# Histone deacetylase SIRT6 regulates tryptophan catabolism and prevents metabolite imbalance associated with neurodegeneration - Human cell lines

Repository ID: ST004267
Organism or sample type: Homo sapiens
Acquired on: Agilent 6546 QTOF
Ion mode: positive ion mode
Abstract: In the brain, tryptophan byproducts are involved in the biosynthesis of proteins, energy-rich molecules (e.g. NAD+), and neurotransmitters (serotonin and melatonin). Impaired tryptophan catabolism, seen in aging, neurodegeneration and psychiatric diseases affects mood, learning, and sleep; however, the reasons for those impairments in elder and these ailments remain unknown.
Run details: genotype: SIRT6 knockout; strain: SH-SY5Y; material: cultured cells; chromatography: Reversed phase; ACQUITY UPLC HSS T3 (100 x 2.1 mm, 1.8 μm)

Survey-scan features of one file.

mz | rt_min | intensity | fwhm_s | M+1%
362.985 | 1.91 | 2.2e4 | 10 | -
859.014 | 1.91 | 2.2e4 | 5 | -
465.991 | 1.91 | 1.9e4 | 6 | -
445.980 | 1.91 | 1.7e4 | 5 | -
335.097 | 1.91 | 1.7e4 | 5 | -
551.940 | 1.91 | 1.6e4 | 9 | -
873.034 | 1.93 | 8.7e4 | 5 | 29
608.087 | 1.93 | 7.6e4 | 6 | -
184.058 | 1.93 | 6.7e4 | 6 | -
173.092 | 1.93 | 6.3e4 | 5 | -
851.052 | 1.93 | 5.4e4 | 5 | 27
957.012 | 1.93 | 4.4e4 | 6 | 32
935.030 | 1.93 | 2.4e4 | 5 | -
182.056 | 1.93 | 1.9e4 | 5 | -
126.066 | 1.93 | 1.7e4 | 11 | -
527.124 | 1.93 | 1.6e4 | 5 | -
349.061 | 1.95 | 1.3e5 | 6 | -
630.069 | 1.95 | 1.1e5 | 8 | 21
652.051 | 1.95 | 8.9e4 | 10 | 19
343.053 | 1.95 | 8.0e4 | 5 | -
228.026 | 1.95 | 7.5e4 | 5 | -
228.097 | 1.95 | 7.3e4 | 5 | -
371.043 | 1.95 | 4.9e4 | 6 | -
674.033 | 1.95 | 4.5e4 | 14 | 22
162.076 | 1.95 | 4.3e4 | 6 | -
182.081 | 1.95 | 4.2e4 | 5 | -
255.097 | 1.95 | 4.0e4 | 6 | -
146.092 | 1.95 | 3.6e4 | 5 | -
856.055 | 1.95 | 3.5e4 | 5 | -
878.038 | 1.95 | 3.2e4 | 5 | -
234.034 | 1.95 | 2.6e4 | 5 | -
900.020 | 1.95 | 2.2e4 | 5 | -
545.957 | 1.97 | 4.3e4 | 16 | -
267.108 | 1.97 | 3.7e4 | 6 | -
129.066 | 1.97 | 3.6e4 | 14 | -
86.096 | 1.97 | 1.9e4 | 6 | -
164.037 | 1.97 | 1.8e4 | 5 | -
175.119 | 1.99 | 7.0e4 | 33 | -
102.055 | 1.99 | 3.8e4 | 21 | -
219.134 | 1.99 | 3.7e4 | 5 | -
128.070 | 1.99 | 1.8e4 | 16 | -
731.992 | 1.99 | 1.7e4 | 11 | -
766.063 | 2.01 | 8.9e4 | 6 | 25
242.641 | 2.01 | 8.5e4 | 6 | 25
567.939 | 2.01 | 7.2e4 | 13 | 16
589.921 | 2.01 | 6.6e4 | 13 | 15
788.045 | 2.01 | 5.7e4 | 6 | -
187.107 | 2.01 | 5.4e4 | 6 | -
611.903 | 2.01 | 5.3e4 | 10 | -
744.081 | 2.01 | 4.9e4 | 6 | 24
210.089 | 2.01 | 3.5e4 | 6 | -
810.027 | 2.01 | 3.4e4 | 6 | -
383.535 | 2.01 | 2.7e4 | 6 | -
372.544 | 2.01 | 2.6e4 | 5 | -
151.084 | 2.01 | 1.8e4 | 6 | -
317.200 | 2.01 | 1.7e4 | 9 | -
653.888 | 2.03 | 1.4e5 | 10 | 15
466.013 | 2.03 | 1.2e5 | 6 | 13
229.118 | 2.03 | 8.2e4 | 6 | -
487.995 | 2.03 | 8.0e4 | 6 | -
444.031 | 2.03 | 7.5e4 | 8 | 16
170.117 | 2.03 | 7.0e4 | 6 | -
711.846 | 2.03 | 6.6e4 | 10 | 16
200.139 | 2.03 | 4.7e4 | 6 | -
509.976 | 2.03 | 4.3e4 | 6 | -
150.112 | 2.03 | 4.0e4 | 13 | -
217.118 | 2.03 | 3.8e4 | 6 | -
280.091 | 2.03 | 3.3e4 | 15 | -
366.223 | 2.03 | 3.0e4 | 5 | -
232.025 | 2.03 | 2.9e4 | 5 | -
160.982 | 2.03 | 2.9e4 | 5 | -
769.805 | 2.03 | 2.9e4 | 10 | -
669.861 | 2.03 | 2.9e4 | 11 | -
771.802 | 2.03 | 2.8e4 | 10 | -
255.145 | 2.03 | 2.6e4 | 8 | -
174.087 | 2.03 | 2.4e4 | 5 | -
104.070 | 2.03 | 2.4e4 | 33 | -
281.062 | 2.03 | 2.3e4 | 5 | -
720.016 | 2.03 | 1.9e4 | 10 | -
222.029 | 2.03 | 1.9e4 | 30 | -
721.001 | 2.03 | 1.9e4 | 10 | -
791.787 | 2.03 | 1.7e4 | 8 | -
637.135 | 2.03 | 1.6e4 | 5 | -
146.117 | 2.05 | 9.6e4 | 10 | -
198.862 | 2.05 | 7.5e4 | 10 | -
191.040 | 2.05 | 7.3e4 | 9 | -
256.820 | 2.05 | 6.1e4 | 9 | -
102.091 | 2.05 | 4.2e4 | 5 | -
211.144 | 2.05 | 3.5e4 | 5 | -
314.779 | 2.05 | 3.0e4 | 10 | -
258.817 | 2.05 | 2.8e4 | 10 | -
200.859 | 2.05 | 2.4e4 | 10 | -
248.998 | 2.05 | 2.4e4 | 9 | -
206.893 | 2.05 | 2.2e4 | 8 | -
372.737 | 2.05 | 2.2e4 | 9 | -
142.900 | 2.05 | 2.1e4 | 10 | -
218.987 | 2.05 | 2.0e4 | 5 | -
312.782 | 2.05 | 2.0e4 | 9 | -
197.005 | 2.05 | 2.0e4 | 6 | -
316.776 | 2.05 | 1.9e4 | 8 | -
220.008 | 2.05 | 1.9e4 | 14 | -
727.820 | 2.05 | 1.7e4 | 10 | -
741.998 | 2.05 | 1.7e4 | 10 | -
196.865 | 2.07 | 6.9e4 | 10 | -
150.077 | 2.07 | 6.4e4 | 5 | -
293.170 | 2.07 | 5.3e4 | 5 | -
254.823 | 2.07 | 4.5e4 | 10 | -
122.081 | 2.07 | 4.3e4 | 13 | -
148.042 | 2.07 | 4.2e4 | 9 | -
106.050 | 2.07 | 3.0e4 | 23 | -
142.938 | 2.07 | 2.9e4 | 15 | -
148.004 | 2.07 | 2.3e4 | 31 | -
98.021 | 2.07 | 2.2e4 | 13 | -
246.181 | 2.07 | 1.9e4 | 14 | -
151.035 | 2.07 | 1.8e4 | 10 | -
164.920 | 2.07 | 1.8e4 | 11 | -
132.987 | 2.07 | 1.8e4 | 8 | -
307.260 | 2.07 | 1.7e4 | 13 | -
148.935 | 2.07 | 1.7e4 | 6 | -
640.853 | 2.07 | 1.6e4 | 8 | -
270.058 | 2.07 | 1.6e4 | 6 | -
369.006 | 2.09 | 1.3e5 | 5 | -
245.113 | 2.09 | 1.1e5 | 6 | -
216.030 | 2.09 | 9.0e4 | 5 | -
325.042 | 2.09 | 8.4e4 | 5 | -
189.073 | 2.09 | 7.4e4 | 5 | -
199.032 | 2.09 | 7.4e4 | 5 | -
371.113 | 2.09 | 5.7e4 | 6 | -
177.050 | 2.09 | 4.2e4 | 4 | -
606.919 | 2.09 | 4.1e4 | 9 | -
339.069 | 2.09 | 3.1e4 | 5 | -
124.038 | 2.09 | 2.8e4 | 6 | -
876.000 | 2.09 | 2.7e4 | 5 | 40
620.934 | 2.09 | 2.5e4 | 6 | -
279.229 | 2.09 | 2.3e4 | 13 | -
90.976 | 2.09 | 2.3e4 | 9 | -
106.026 | 2.09 | 2.0e4 | 11 | -
527.955 | 2.09 | 2.0e4 | 11 | -
196.073 | 2.11 | 1.4e5 | 5 | -
899.028 | 2.11 | 7.6e4 | 4 | -
877.046 | 2.11 | 5.9e4 | 4 | -
304.161 | 2.11 | 5.5e4 | 5 | -
218.055 | 2.11 | 5.5e4 | 5 | -
397.164 | 2.11 | 4.1e4 | 6 | -
154.047 | 2.11 | 3.9e4 | 5 | -
505.972 | 2.11 | 2.3e4 | 14 | -
180.068 | 2.11 | 2.2e4 | 5 | -
377.202 | 2.11 | 1.8e4 | 5 | -
329.193 | 2.11 | 1.7e4 | 5 | -
157.010 | 2.14 | 1.3e5 | 6 | -
178.992 | 2.14 | 9.2e4 | 6 | -
178.086 | 2.14 | 7.1e4 | 8 | -
864.082 | 2.14 | 4.7e4 | 5 | -
641.013 | 2.14 | 3.6e4 | 5 | -
767.039 | 2.14 | 3.4e4 | 5 | -
246.144 | 2.14 | 3.4e4 | 11 | -
608.040 | 2.16 | 1.4e5 | 5 | 42
619.031 | 2.16 | 1.2e5 | 5 | 38
191.048 | 2.16 | 1.1e5 | 5 | -
939.594 | 2.16 | 1.1e5 | 5 | -
950.585 | 2.16 | 9.0e4 | 5 | 63
702.071 | 2.16 | 8.6e4 | 5 | -
708.580 | 2.16 | 8.2e4 | 5 | -
630.022 | 2.16 | 7.8e4 | 5 | 42
961.576 | 2.16 | 7.0e4 | 5 | 65
972.566 | 2.16 | 4.9e4 | 5 | -
842.100 | 2.16 | 4.8e4 | 5 | -
694.084 | 2.16 | 4.6e4 | 6 | -
564.049 | 2.16 | 4.2e4 | 5 | -
542.067 | 2.16 | 3.3e4 | 5 | -
737.057 | 2.16 | 3.0e4 | 5 | -
391.192 | 2.16 | 2.9e4 | 5 | -
724.053 | 2.16 | 2.9e4 | 5 | -
102.999 | 2.16 | 2.6e4 | 9 | -
586.031 | 2.16 | 2.5e4 | 5 | -
784.064 | 2.16 | 2.2e4 | 5 | -
130.086 | 2.18 | 1.2e5 | 6 | -
119.082 | 2.18 | 8.9e4 | 8 | -
162.050 | 2.18 | 8.6e4 | 4 | -
192.032 | 2.18 | 8.3e4 | 4 | -
186.112 | 2.18 | 4.9e4 | 5 | -
612.070 | 2.18 | 2.7e4 | 5 | -
198.096 | 2.18 | 2.2e4 | 5 | -
590.088 | 2.18 | 2.2e4 | 5 | -
156.042 | 2.18 | 1.9e4 | 14 | -
360.083 | 2.20 | 9.7e4 | 4 | -
146.092 | 2.20 | 9.7e4 | 5 | -
145.133 | 2.20 | 9.4e4 | 8 | -
280.138 | 2.20 | 6.7e4 | 5 | -
168.065 | 2.20 | 6.6e4 | 5 | -
364.064 | 2.20 | 6.2e4 | 4 | -
158.117 | 2.20 | 3.8e4 | 19 | -
219.133 | 2.20 | 2.8e4 | 10 | -
645.184 | 2.22 | 1.4e5 | 5 | 26
189.087 | 2.22 | 9.5e4 | 8 | -
56.049 | 2.22 | 4.3e4 | 6 | -
175.107 | 2.22 | 3.5e4 | 8 | -
385.129 | 2.22 | 3.2e4 | 6 | -
375.197 | 2.22 | 2.9e4 | 6 | -
286.248 | 2.22 | 2.6e4 | 9 | -
139.050 | 2.22 | 2.3e4 | 6 | -
231.097 | 2.22 | 1.6e4 | 5 | -
201.123 | 2.22 | 1.6e4 | 8 | -
470.143 | 2.24 | 1.4e5 | 6 | 21
156.076 | 2.24 | 1.4e5 | 16 | -
320.090 | 2.24 | 9.5e4 | 8 | 14
307.149 | 2.24 | 5.5e4 | 8 | -
400.171 | 2.24 | 5.3e4 | 6 | -
331.131 | 2.24 | 4.1e4 | 5 | -
627.173 | 2.24 | 3.7e4 | 6 | -
260.160 | 2.24 | 3.7e4 | 8 | -
436.148 | 2.24 | 3.5e4 | 6 | -
152.070 | 2.24 | 3.0e4 | 15 | -
565.191 | 2.24 | 2.7e4 | 5 | -
405.142 | 2.24 | 2.6e4 | 6 | -
262.128 | 2.24 | 2.6e4 | 6 | -
320.181 | 2.24 | 2.5e4 | 5 | -
311.123 | 2.24 | 2.5e4 | 5 | -
415.163 | 2.24 | 2.3e4 | 8 | -
151.070 | 2.24 | 2.0e4 | 6 | -
357.128 | 2.24 | 2.0e4 | 5 | -
612.180 | 2.24 | 1.9e4 | 5 | -
370.160 | 2.24 | 1.8e4 | 5 | -
194.084 | 2.24 | 1.6e4 | 6 | -
261.144 | 2.26 | 1.4e5 | 10 | 14
942.223 | 2.26 | 1.3e5 | 8 | 45
198.087 | 2.26 | 7.9e4 | 8 | -
350.191 | 2.26 | 7.2e4 | 6 | -
179.048 | 2.26 | 6.4e4 | 8 | -
213.123 | 2.26 | 5.5e4 | 8 | -
629.160 | 2.26 | 5.2e4 | 6 | -
915.170 | 2.26 | 3.9e4 | 6 | -
653.128 | 2.26 | 3.6e4 | 8 | -
123.044 | 2.26 | 3.3e4 | 8 | -
503.149 | 2.26 | 3.3e4 | 5 | -
308.337 | 2.26 | 2.8e4 | 6 | -
389.203 | 2.26 | 2.7e4 | 8 | -
321.165 | 2.26 | 2.7e4 | 6 | -
324.128 | 2.26 | 2.5e4 | 8 | -
401.213 | 2.26 | 2.4e4 | 8 | -
269.088 | 2.26 | 1.7e4 | 5 | -
294.154 | 2.28 | 7.8e4 | 8 | 15
453.170 | 2.28 | 7.5e4 | 9 | 20
689.075 | 2.28 | 6.6e4 | 6 | 24
966.218 | 2.28 | 5.3e4 | 6 | 43
380.111 | 2.28 | 5.2e4 | 6 | -
964.204 | 2.28 | 5.0e4 | 6 | 54
937.152 | 2.28 | 4.2e4 | 6 | -
651.140 | 2.28 | 3.0e4 | 5 | -
491.156 | 2.28 | 3.0e4 | 8 | -
322.106 | 2.28 | 3.0e4 | 8 | -
458.233 | 2.28 | 2.5e4 | 6 | -
436.191 | 2.28 | 2.5e4 | 8 | -
988.200 | 2.28 | 2.2e4 | 8 | -
651.113 | 2.28 | 2.0e4 | 9 | -
115.075 | 2.28 | 1.8e4 | 9 | -
69.070 | 2.28 | 1.8e4 | 5 | -
492.125 | 2.28 | 1.7e4 | 8 | -
881.031 | 2.30 | 1.2e5 | 8 | 27
229.154 | 2.30 | 8.4e4 | 6 | -
101.023 | 2.30 | 8.3e4 | 5 | -
162.112 | 2.30 | 8.1e4 | 8 | -
215.016 | 2.30 | 7.8e4 | 9 | -
247.128 | 2.30 | 6.9e4 | 10 | -
499.115 | 2.30 | 5.9e4 | 4 | -
344.058 | 2.30 | 5.1e4 | 9 | -
485.271 | 2.30 | 4.4e4 | 5 | -
233.113 | 2.30 | 4.3e4 | 6 | -
310.176 | 2.30 | 3.8e4 | 6 | -
198.037 | 2.30 | 3.8e4 | 8 | -
241.079 | 2.30 | 3.5e4 | 8 | -
959.134 | 2.30 | 2.9e4 | 6 | -
768.078 | 2.30 | 2.3e4 | 6 | -
348.069 | 2.30 | 2.3e4 | 19 | -
875.023 | 2.30 | 1.9e4 | 10 | -
746.096 | 2.30 | 1.9e4 | 8 | -
688.110 | 2.30 | 1.8e4 | 9 | -
513.138 | 2.30 | 1.8e4 | 5 | -
327.080 | 2.30 | 1.7e4 | 5 | -
544.080 | 2.30 | 1.6e4 | 5 | -
657.121 | 2.32 | 8.4e4 | 10 | 34
681.119 | 2.32 | 8.2e4 | 6 | 27
226.045 | 2.32 | 6.5e4 | 19 | -
903.012 | 2.32 | 6.1e4 | 8 | 27
686.096 | 2.32 | 6.1e4 | 16 | -
630.069 | 2.32 | 5.8e4 | 13 | 22
172.040 | 2.32 | 5.7e4 | 18 | -
924.994 | 2.32 | 5.2e4 | 8 | 30
703.100 | 2.32 | 4.7e4 | 6 | -
351.040 | 2.32 | 4.7e4 | 14 | -
679.103 | 2.32 | 4.7e4 | 10 | 40
652.051 | 2.32 | 4.6e4 | 18 | 23
332.181 | 2.32 | 4.1e4 | 5 | -
368.028 | 2.32 | 2.9e4 | 16 | -
278.116 | 2.32 | 2.2e4 | 5 | -
725.082 | 2.32 | 2.1e4 | 8 | -
513.989 | 2.32 | 2.0e4 | 10 | -
257.115 | 2.32 | 1.8e4 | 13 | -
131.118 | 2.32 | 1.7e4 | 15 | -
573.947 | 2.34 | 1.4e5 | 11 | 15
215.139 | 2.34 | 8.5e4 | 8 | -
214.068 | 2.34 | 6.3e4 | 5 | -
323.181 | 2.34 | 5.6e4 | 5 | -
739.182 | 2.34 | 4.4e4 | 11 | 28
335.156 | 2.34 | 4.2e4 | 9 | -
278.170 | 2.34 | 3.6e4 | 5 | -
348.212 | 2.34 | 3.0e4 | 5 | -
567.938 | 2.34 | 2.6e4 | 53 | -
415.113 | 2.34 | 2.5e4 | 5 | -
132.384 | 2.34 | 2.4e4 | 14 | -
614.090 | 2.34 | 2.1e4 | 6 | -
283.126 | 2.34 | 2.0e4 | 10 | -
236.998 | 2.34 | 2.0e4 | 25 | -
450.019 | 2.34 | 2.0e4 | 19 | -
370.195 | 2.34 | 2.0e4 | 5 | -
254.149 | 2.34 | 2.0e4 | 14 | -
701.085 | 2.34 | 2.0e4 | 10 | 61
132.445 | 2.34 | 1.9e4 | 11 | -
271.092 | 2.36 | 1.1e5 | 5 | 15
114.066 | 2.36 | 9.8e4 | 89 | -
185.032 | 2.36 | 8.4e4 | 10 | -
232.025 | 2.36 | 8.3e4 | 6 | -
293.074 | 2.36 | 8.2e4 | 4 | -
371.192 | 2.36 | 8.1e4 | 6 | 22
595.930 | 2.36 | 6.6e4 | 9 | -
249.180 | 2.36 | 6.2e4 | 15 | -
87.093 | 2.36 | 5.0e4 | 11 | -
132.323 | 2.36 | 4.7e4 | 11 | -
132.313 | 2.36 | 4.5e4 | 10 | -
431.995 | 2.36 | 4.1e4 | 9 | -
416.260 | 2.36 | 4.1e4 | 6 | -
705.041 | 2.36 | 3.6e4 | 8 | -
341.137 | 2.36 | 3.4e4 | 5 | -
87.106 | 2.36 | 3.3e4 | 13 | -
615.085 | 2.36 | 3.3e4 | 9 | -
132.338 | 2.36 | 3.2e4 | 15 | -
749.005 | 2.36 | 2.8e4 | 6 | -
373.022 | 2.36 | 2.7e4 | 14 | -
527.112 | 2.36 | 2.7e4 | 8 | -
708.078 | 2.36 | 2.3e4 | 15 | 30
636.071 | 2.36 | 2.3e4 | 9 | -
137.071 | 2.36 | 2.3e4 | 13 | -
585.070 | 2.36 | 2.2e4 | 8 | -
307.159 | 2.36 | 2.2e4 | 8 | -
379.121 | 2.36 | 2.1e4 | 6 | -
132.461 | 2.36 | 1.9e4 | 13 | -
727.023 | 2.36 | 1.8e4 | 6 | -
438.241 | 2.36 | 1.7e4 | 5 | -
132.896 | 2.36 | 1.7e4 | 6 | -
845.083 | 2.36 | 1.7e4 | 8 | -
132.872 | 2.36 | 1.7e4 | 5 | -
132.884 | 2.36 | 1.7e4 | 5 | -
312.164 | 2.36 | 1.6e4 | 13 | -
234.024 | 2.39 | 1.2e5 | 9 | -
132.274 | 2.39 | 8.5e4 | 11 | -
387.100 | 2.39 | 6.5e4 | 8 | -
175.119 | 2.39 | 6.0e4 | 13 | -
505.972 | 2.39 | 4.9e4 | 59 | -
132.065 | 2.39 | 4.5e4 | 10 | -
823.101 | 2.39 | 4.1e4 | 9 | 34
236.021 | 2.39 | 4.0e4 | 8 | -
192.039 | 2.39 | 3.7e4 | 9 | -
291.982 | 2.39 | 3.6e4 | 8 | -
132.353 | 2.39 | 3.5e4 | 14 | 25
265.111 | 2.39 | 3.0e4 | 11 | -
445.059 | 2.39 | 3.0e4 | 6 | -
293.979 | 2.39 | 2.4e4 | 6 | -
389.097 | 2.39 | 2.2e4 | 5 | -
526.959 | 2.39 | 2.1e4 | 13 | -
867.065 | 2.39 | 2.1e4 | 9 | -
447.056 | 2.39 | 2.0e4 | 5 | -
399.143 | 2.39 | 1.9e4 | 13 | -
249.998 | 2.39 | 1.8e4 | 18 | -
712.134 | 2.39 | 1.8e4 | 9 | -
472.107 | 2.39 | 1.7e4 | 5 | -
365.117 | 2.39 | 1.7e4 | 6 | -
132.493 | 2.39 | 1.6e4 | 14 | -
790.102 | 2.41 | 1.2e5 | 9 | 26
132.251 | 2.41 | 9.7e4 | 13 | 16
768.121 | 2.41 | 9.7e4 | 8 | 29
812.084 | 2.41 | 8.7e4 | 9 | 30
196.058 | 2.41 | 7.0e4 | 6 | -
834.066 | 2.41 | 4.1e4 | 8 | 25
527.954 | 2.41 | 3.7e4 | 50 | -
334.146 | 2.41 | 3.7e4 | 10 | -
147.112 | 2.41 | 3.1e4 | 38 | -
142.938 | 2.41 | 3.1e4 | 14 | -
90.055 | 2.41 | 2.5e4 | 10 | -
132.369 | 2.41 | 2.5e4 | 13 | -
132.399 | 2.41 | 2.2e4 | 11 | -
241.058 | 2.41 | 2.2e4 | 5 | -
674.033 | 2.41 | 2.1e4 | 23 | -
856.047 | 2.41 | 1.9e4 | 9 | -
203.102 | 2.43 | 1.4e5 | 5 | -
189.123 | 2.43 | 1.2e5 | 6 | -
225.084 | 2.43 | 1.0e5 | 6 | -
146.165 | 2.43 | 8.0e4 | 11 | -
338.055 | 2.43 | 5.3e4 | 6 | -
219.026 | 2.43 | 4.5e4 | 10 | -
396.014 | 2.43 | 4.0e4 | 8 | -
